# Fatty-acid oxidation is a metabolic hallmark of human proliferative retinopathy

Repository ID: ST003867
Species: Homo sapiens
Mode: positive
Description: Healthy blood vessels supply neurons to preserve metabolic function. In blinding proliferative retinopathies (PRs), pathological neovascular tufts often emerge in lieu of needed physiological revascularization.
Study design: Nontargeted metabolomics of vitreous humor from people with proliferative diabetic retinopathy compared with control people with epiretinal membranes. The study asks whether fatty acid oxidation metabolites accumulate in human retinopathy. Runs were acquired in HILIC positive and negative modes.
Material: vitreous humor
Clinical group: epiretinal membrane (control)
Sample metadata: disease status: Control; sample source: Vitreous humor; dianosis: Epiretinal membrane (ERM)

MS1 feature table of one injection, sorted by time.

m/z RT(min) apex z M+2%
496.340 7.86 2.3e5 1 -
301.942 7.86 1.2e5 - -
344.984 7.86 1.2e5 - -
518.322 7.86 8.3e4 1 -
276.997 7.86 6.6e4 - -
360.958 7.86 6.0e4 - -
126.103 7.86 4.9e4 - -
149.993 7.87 5.9e5 1 6
329.010 7.87 1.7e5 - -
158.964 7.87 5.6e4 - -
372.052 7.87 4.9e4 - -
134.019 7.87 6.1e5 1 -
285.968 7.87 1.5e5 - -
313.036 7.87 1.3e5 - -
86.060 7.87 7.8e4 - -
261.023 7.87 6.5e4 - -
269.994 7.88 1.1e5 - -
291.934 7.88 7.2e4 - -
275.960 7.88 5.0e4 - -
102.091 7.89 1.2e5 - -
245.054 7.89 1.2e5 - -
180.895 7.89 6.0e4 - -
278.881 7.90 7.4e4 - -
300.863 7.91 8.1e4 - -
322.845 7.91 4.6e4 - -
308.091 7.92 8.6e4 - -
142.123 7.92 6.9e4 - -
84.911 7.93 2.1e5 - -
86.909 7.93 7.1e4 - -
270.873 7.93 6.5e4 - -
158.964 7.94 1.3e5 - -
166.123 7.94 1.1e5 - -
214.085 7.94 7.7e4 - -
164.921 7.94 7.1e4 - -
338.861 7.94 6.9e4 - -
316.879 7.94 5.1e4 - -
241.204 7.94 8.4e4 2 -
142.948 7.96 5.2e5 - -
242.926 7.96 2.4e5 - -
134.081 7.96 5.1e4 - -
232.918 7.97 1.2e5 - -
254.899 7.97 9.3e4 - -
322.887 7.97 6.9e4 - -
132.066 7.98 2.1e5 - -
262.907 7.98 1.3e5 - -
158.964 7.98 1.3e5 - -
234.134 7.98 5.2e4 - -
149.023 7.99 6.5e5 - -
284.889 7.99 1.0e5 - -
76.039 7.99 5.8e4 - -
382.866 7.99 5.4e4 - -
90.091 8.00 8.2e5 1 -
217.107 8.00 6.4e5 - -
116.107 8.00 1.8e5 - -
306.871 8.00 5.2e4 - -
164.930 8.01 6.9e5 - -
226.952 8.01 4.0e5 - -
110.060 8.01 6.6e4 - -
146.081 8.02 8.8e5 1 -
141.001 8.02 8.1e5 - -
118.065 8.02 6.1e5 - -
244.155 8.02 2.2e5 1 -
90.977 8.02 1.7e5 - -
214.095 8.02 8.8e4 - -
124.938 8.02 4.6e4 - -
158.964 8.03 1.4e5 - -
173.079 8.03 4.9e4 - -
144.982 8.04 8.9e5 - -
131.118 8.05 2.4e5 1 -
114.091 8.06 7.4e5 - -
76.076 8.06 4.9e5 - -
133.061 8.06 3.2e5 1 -
177.025 8.06 1.5e5 - -
87.055 8.06 1.2e5 - -
192.999 8.06 1.0e5 - -
168.063 8.06 7.0e4 - -
208.973 8.06 4.6e4 - -
345.076 8.07 9.1e4 - -
342.989 8.07 5.0e4 - -
348.955 8.07 4.9e4 - -
134.118 8.08 8.0e5 1 -
513.127 8.08 1.6e5 1 -
214.084 8.08 8.9e4 - -
200.128 8.08 7.7e4 - -
529.101 8.08 7.0e4 - -
681.178 8.08 5.1e4 - -
222.988 8.08 9.4e5 1 13
167.022 8.08 6.8e5 - -
695.194 8.08 5.1e5 - -
528.147 8.08 3.7e5 - -
559.091 8.08 1.5e5 1 -
443.053 8.08 6.0e4 - -
231.145 8.08 5.5e4 - -
155.043 8.09 1.3e5 - -
595.130 8.09 6.1e4 - -
111.117 8.09 5.3e4 - -
304.176 8.09 4.7e4 - -
543.117 8.10 8.2e5 1 8
375.066 8.10 8.1e5 1 8
148.073 8.10 1.9e5 - -
